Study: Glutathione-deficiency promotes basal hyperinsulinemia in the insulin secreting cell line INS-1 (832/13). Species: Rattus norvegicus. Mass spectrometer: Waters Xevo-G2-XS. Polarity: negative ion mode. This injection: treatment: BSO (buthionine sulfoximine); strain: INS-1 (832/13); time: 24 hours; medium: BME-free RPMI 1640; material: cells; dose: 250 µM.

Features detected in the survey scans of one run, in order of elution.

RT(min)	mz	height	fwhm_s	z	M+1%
6.69	200.056	1.9e4	4	-	-
6.70	146.045	6.1e4	5	1	5
6.70	218.067	3.3e4	4	1	10
6.70	128.034	1.8e4	6	1	8
6.70	391.134	1.1e4	3	-	-
6.70	492.192	5.1e3	3	-	-
6.70	532.189	2.5e4	3	1	25
6.71	233.078	9.8e3	3	-	-
6.71	428.215	1.1e4	4	1	20
6.72	1144.571	1.3e4	4	3	108
6.73	879.386	1.3e4	3	2	107
6.73	225.107	8.0e3	3	-	-
6.73	421.158	1.9e4	3	1	18
6.73	1144.237	7.3e3	4	-	-
6.74	439.156	1.3e4	3	1	19
6.74	280.101	1.3e4	4	-	-
6.75	321.165	8.8e3	3	-	-
6.75	405.149	8.4e3	3	1	24
6.76	248.970	1.0e4	3	-	-
6.76	396.113	8.2e3	3	1	19
6.78	255.232	8.1e3	38	-	-
6.79	237.090	4.4e4	22	-	-
6.79	398.124	1.7e4	9	-	-
6.80	248.973	1.0e4	3	-	-
6.81	237.870	1.1e4	6	-	-
6.81	236.870	7.3e3	6	-	-
6.81	225.166	7.1e3	4	-	-
6.81	160.892	5.7e3	6	-	-
6.81	240.870	1.8e4	5	-	-
6.81	238.869	1.2e4	6	-	-
6.81	234.873	9.5e3	2	-	-
6.81	239.870	7.6e3	6	-	-
6.81	159.893	5.1e3	6	-	-
6.82	175.035	1.3e4	2	-	-
6.82	162.892	7.6e3	6	-	-
6.82	156.894	5.0e3	7	-	-
6.83	280.105	1.9e4	13	1	16
6.84	366.120	5.7e3	7	1	21
6.84	391.133	5.1e3	3	-	-
6.84	292.891	5.5e3	14	-	-
6.85	196.993	2.3e4	16	1	14
6.85	436.228	5.5e3	4	-	-
6.86	421.075	1.5e4	4	1	14
6.86	633.319	5.7e3	3	1	31
6.87	558.064	8.4e3	3	1	20
6.87	478.181	6.4e3	3	-	-
6.87	217.085	5.9e3	2	-	-
6.88	412.032	5.2e4	3	1	11
6.88	186.040	6.8e3	10	-	-
6.88	76.969	6.4e3	25	-	-
6.88	204.050	5.9e3	10	-	-
6.88	306.083	1.8e4	8	-	-
6.88	203.066	6.6e3	2	-	-
6.89	477.188	1.2e4	3	-	-
6.89	448.166	7.5e3	3	-	-
6.89	508.143	6.0e3	3	-	-
6.90	469.165	1.7e4	3	1	22
6.90	693.299	1.1e4	2	1	30
6.90	217.082	6.6e3	5	-	-
6.91	94.980	1.6e4	27	-	-
6.91	248.973	1.1e4	10	-	-
6.91	154.061	5.8e3	16	-	-
6.92	172.958	6.6e4	16	-	-
6.92	232.925	2.0e4	15	1	13
6.92	693.293	8.9e3	3	1	36
6.92	442.148	5.1e3	7	-	-
6.92	391.148	6.9e3	3	-	-
6.92	174.954	5.3e3	8	-	-
6.93	154.946	3.4e4	16	-	-
6.93	203.064	7.0e3	3	-	-
6.93	425.122	6.2e3	16	-	-
6.93	173.957	6.1e3	17	-	-
6.93	429.057	5.6e3	3	-	-
6.93	229.082	5.4e3	3	1	15
6.94	463.174	6.7e4	2	1	16
6.94	462.177	1.4e4	2	-	-
6.95	171.005	7.9e3	4	-	-
6.95	260.998	6.4e3	3	-	-
6.96	239.017	7.5e4	4	1	9
6.96	120.011	1.2e4	4	-	-
6.97	280.105	1.5e4	2	-	-
6.97	219.563	4.5e4	2	-	-
6.97	334.125	2.6e4	2	1	14
6.97	462.112	1.3e4	2	-	-
6.98	440.345	4.4e4	2	1	11
6.98	476.191	2.3e4	1	-	-
6.98	396.141	1.6e4	2	1	21
6.98	440.512	1.0e4	1	-	-
6.98	291.084	7.9e4	1	-	-
6.98	494.028	3.6e4	1	1	10
6.98	424.047	3.3e4	1	-	-
6.98	492.024	2.7e4	1	-	-
6.98	325.184	1.9e4	16	1	17
6.98	493.027	1.8e4	1	-	-
6.98	318.045	9.0e3	1	-	-
6.98	435.120	9.0e3	1	-	-
6.98	191.018	7.2e3	1	-	-
6.98	572.004	5.5e3	1	-	-
6.98	311.169	5.4e3	18	-	-
6.99	538.099	6.5e4	1	1	19
6.99	389.049	5.4e4	1	1	11
6.99	387.047	1.7e4	1	-	-
6.99	562.037	1.4e4	2	1	21
6.99	176.931	2.0e4	4	-	-
6.99	175.936	1.5e4	4	-	-
6.99	168.042	6.6e3	5	-	-
7.00	540.288	2.8e4	2	-	-
7.00	156.926	2.6e4	3	1	6
7.00	660.005	1.5e4	3	-	-
7.00	782.053	7.0e3	3	1	25
7.00	408.010	5.5e3	3	-	-
7.00	638.021	5.5e4	2	1	15
7.00	760.071	2.6e4	2	1	22
7.00	880.021	1.4e4	2	-	-
7.00	344.005	1.3e4	8	-	-
7.01	236.882	4.3e4	2	-	-
7.01	196.923	2.9e4	3	-	-
7.01	79.956	4.8e4	3	-	-
7.01	97.612	1.3e4	2	-	-
7.01	97.959	1.1e4	3	-	-
7.01	195.927	5.4e3	3	-	-
7.01	285.009	4.8e3	4	-	-
7.02	252.914	3.5e4	4	-	-
7.04	726.024	3.7e4	3	1	16
7.04	727.992	7.0e3	3	1	27
7.05	1010.081	9.0e3	2	1	30
7.05	485.107	8.9e3	2	1	21
7.05	748.009	8.9e3	4	1	24
7.05	563.068	5.4e4	4	1	14
7.05	303.034	3.8e4	4	2	25
7.05	494.046	2.7e4	4	1	14
7.05	748.003	1.1e4	3	1	18
7.05	807.000	7.7e3	2	1	23
7.05	496.072	4.9e3	4	-	-
7.06	403.198	1.5e4	2	-	-
7.06	684.318	7.0e3	2	-	-
7.06	617.056	6.1e3	4	2	42
7.06	384.984	5.6e4	3	1	5
7.06	607.957	3.5e4	3	-	-
7.06	612.224	1.8e4	3	-	-
7.06	202.071	1.3e4	4	1	10
7.06	300.354	1.2e4	2	-	-
7.07	606.762	3.5e4	3	-	-
7.07	809.153	3.4e4	3	1	24
7.07	607.337	3.2e4	3	-	-
7.07	333.058	2.9e4	2	1	10
7.07	710.050	1.6e4	3	1	24
7.07	762.028	8.0e3	4	1	30
7.07	837.399	7.1e3	3	2	91
7.07	666.038	6.2e3	4	1	27
7.07	362.005	5.6e3	4	-	-
7.07	526.105	1.2e4	3	1	19
7.07	293.134	9.8e3	6	-	-
7.09	954.057	8.7e3	3	1	35
7.09	239.173	4.4e4	1	-	-
7.09	158.924	3.1e4	2	-	-
7.09	260.872	2.9e4	3	-	-
7.09	298.859	2.3e4	1	-	-
7.09	316.867	1.5e4	2	-	-
7.09	300.848	1.4e4	1	-	-
7.09	441.970	8.1e3	2	-	-
7.09	584.908	6.0e3	2	-	-
7.09	211.002	5.4e3	2	-	-
7.10	480.963	7.5e4	3	1	13
7.10	671.010	3.1e4	3	-	-
7.10	540.929	8.3e3	3	-	-
7.10	462.952	8.0e3	2	1	15
7.10	345.010	6.7e3	4	-	-
7.10	421.204	3.7e4	3	-	-
7.10	707.033	2.8e4	2	1	24
7.10	689.020	2.0e4	2	1	27
7.10	173.008	1.9e4	2	-	-
7.10	248.973	1.1e4	4	-	-
7.10	421.369	9.9e3	2	-	-
7.10	306.049	7.7e3	4	-	-
7.10	280.022	5.7e3	3	-	-
7.11	389.049	4.1e4	1	1	11
7.11	129.018	2.1e4	3	1	7
7.11	522.982	1.1e4	2	1	19
7.11	607.528	9.3e3	2	-	-
7.11	111.007	6.8e3	3	-	-
7.11	504.974	5.3e3	2	-	-
7.12	615.117	2.3e4	1	1	19
7.12	323.355	2.0e4	3	-	-
7.12	584.268	1.2e4	4	2	59
7.12	267.016	8.0e3	3	-	-
7.12	312.855	6.2e3	4	-	-
7.12	210.999	5.8e3	3	-	-
7.12	237.870	5.2e3	4	-	-
7.12	647.323	5.2e3	1	-	-
7.12	234.873	5.0e3	4	-	-
7.12	85.028	4.9e3	3	-	-
7.12	478.985	1.4e4	2	1	21
7.12	136.963	1.3e4	6	-	-
7.12	535.037	6.2e3	2	-	-
7.13	1169.546	4.9e4	2	1	52
7.13	424.047	4.7e4	2	1	15
7.13	292.084	3.8e4	2	-	-
7.13	365.120	1.9e4	2	-	-
7.13	237.090	2.4e4	2	1	10
